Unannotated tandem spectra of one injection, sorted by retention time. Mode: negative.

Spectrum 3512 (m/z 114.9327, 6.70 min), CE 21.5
> 68.9942 202
> 97.9296 116
> 99.9243 778
> 114.9326 1000

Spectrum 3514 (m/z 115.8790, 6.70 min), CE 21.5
> 99.9243 1000
> 115.8799 60

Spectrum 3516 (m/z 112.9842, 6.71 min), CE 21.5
> 68.9942 1000
> 112.9842 91

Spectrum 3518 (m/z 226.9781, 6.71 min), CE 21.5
> 68.9942 69
> 112.9842 1000

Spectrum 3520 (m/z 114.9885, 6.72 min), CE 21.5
> 68.9942 256
> 69.0879 221
> 69.0922 436
> 97.9297 90
> 99.9243 1000

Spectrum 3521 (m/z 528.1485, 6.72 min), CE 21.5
> 99.9244 1000
> 199.8501 680
> 200.8584 816
> 369.1748 650
> 469.1011 217

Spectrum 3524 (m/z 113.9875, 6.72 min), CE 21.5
> 68.9942 1000
> 69.9975 795
> 70.0775 350
> 97.9298 233
> 109.0485 32
> 113.9878 162

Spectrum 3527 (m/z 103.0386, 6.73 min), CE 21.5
> 57.0330 1000
> 59.0485 348
> 63.9230 208
> 100.9245 861
> 103.0388 635

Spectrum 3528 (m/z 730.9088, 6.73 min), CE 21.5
> 60.8982 777
> 94.0244 961
> 110.0008 907
> 174.8417 876
> 207.2184 938
> 366.2678 967
> 588.8765 1000

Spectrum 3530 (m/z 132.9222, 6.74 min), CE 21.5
> 70.0229 59
> 100.9320 70
> 115.9193 1000
> 116.9197 44
> 132.9221 200

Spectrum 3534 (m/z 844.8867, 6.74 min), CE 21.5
> 100.9320 165
> 115.9193 483
> 156.9800 32
> 158.9743 1000
> 159.9337 32
> 159.9750 34
> 392.8382 33
> 599.3460 38
> 809.8946 33

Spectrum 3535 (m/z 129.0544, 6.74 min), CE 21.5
> 85.0279 708
> 92.8972 581
> 99.9243 1000
> 112.9202 520
> 126.1081 532

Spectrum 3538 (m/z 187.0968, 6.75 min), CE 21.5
> 97.9298 58
> 98.9380 61
> 99.9243 106
> 113.9245 67
> 125.0957 429
> 142.8974 68
> 143.8981 72
> 158.8916 119
> 159.8927 138
> 187.0968 1000

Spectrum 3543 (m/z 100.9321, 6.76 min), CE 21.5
> 83.9291 7
> 100.9321 1000

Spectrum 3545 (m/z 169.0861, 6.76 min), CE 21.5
> 71.0488 54
> 125.0595 72
> 125.0958 1000
> 142.9371 56
> 169.0867 280

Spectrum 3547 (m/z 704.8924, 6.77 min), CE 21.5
> 69.9962 220
> 130.9446 283
> 169.0665 233
> 485.3342 531
> 486.3401 1000

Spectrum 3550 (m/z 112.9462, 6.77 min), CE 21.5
> 68.9941 1000

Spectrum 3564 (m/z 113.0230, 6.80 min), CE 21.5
> 68.9942 1000

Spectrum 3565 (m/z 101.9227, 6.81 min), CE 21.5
> 99.9243 1000
> 101.9225 536

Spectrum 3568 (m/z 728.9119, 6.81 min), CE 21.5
> 55.3749 259
> 61.4970 243
> 71.1900 246
> 71.1957 1000
> 71.1992 478
> 76.4871 227
> 93.7763 249
> 97.6223 247
> 102.8038 293
> 126.7904 252
> 432.3399 278
> 578.9731 248

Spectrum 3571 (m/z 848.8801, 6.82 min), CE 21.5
> 99.9248 52
> 100.9323 215
> 115.9192 513
> 116.9265 43
> 158.9744 1000
> 159.9749 38

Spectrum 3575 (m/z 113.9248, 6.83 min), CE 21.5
> 52.9511 15
> 68.9942 507
> 69.9976 480
> 97.9297 93
> 113.9249 1000

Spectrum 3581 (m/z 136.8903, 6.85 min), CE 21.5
> 93.0330 80
> 93.0444 57
> 96.9773 28
> 136.8905 1000

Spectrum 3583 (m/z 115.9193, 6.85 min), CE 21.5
> 70.4902 14
> 99.9243 102
> 115.9193 1000

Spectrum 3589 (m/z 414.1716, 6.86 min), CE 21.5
> 99.9243 628
> 100.9322 148
> 115.9193 366
> 116.9271 44
> 144.9224 427
> 369.1740 1000

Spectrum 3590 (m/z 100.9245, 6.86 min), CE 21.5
> 99.9243 357
> 100.9027 8
> 100.9245 440
> 100.9321 1000
> 100.9649 7

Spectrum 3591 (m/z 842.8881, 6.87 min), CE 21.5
> 100.9320 219
> 115.9193 458
> 156.9800 93
> 158.9743 1000
> 388.7865 34
> 782.5367 49

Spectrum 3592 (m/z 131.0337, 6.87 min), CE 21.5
> 78.1000 77
> 85.0646 100
> 87.0437 192
> 99.9243 530
> 113.9249 1000
> 131.0342 125

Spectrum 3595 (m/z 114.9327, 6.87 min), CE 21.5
> 68.9942 226
> 97.9296 87
> 99.9243 778
> 114.9327 1000

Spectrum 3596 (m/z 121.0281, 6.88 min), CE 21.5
> 58.9779 15
> 74.0559 17
> 108.8760 14
> 121.0281 1000

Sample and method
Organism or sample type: Solanum lycopersicum
MS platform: Thermo Q Exactive Plus Orbitrap
Method: C30 reversed phase, negative mode
Extract: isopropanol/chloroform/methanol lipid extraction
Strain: Moneymaker
Material: roots
Treatment: hypoxia (48 h waterlogging)
Sample: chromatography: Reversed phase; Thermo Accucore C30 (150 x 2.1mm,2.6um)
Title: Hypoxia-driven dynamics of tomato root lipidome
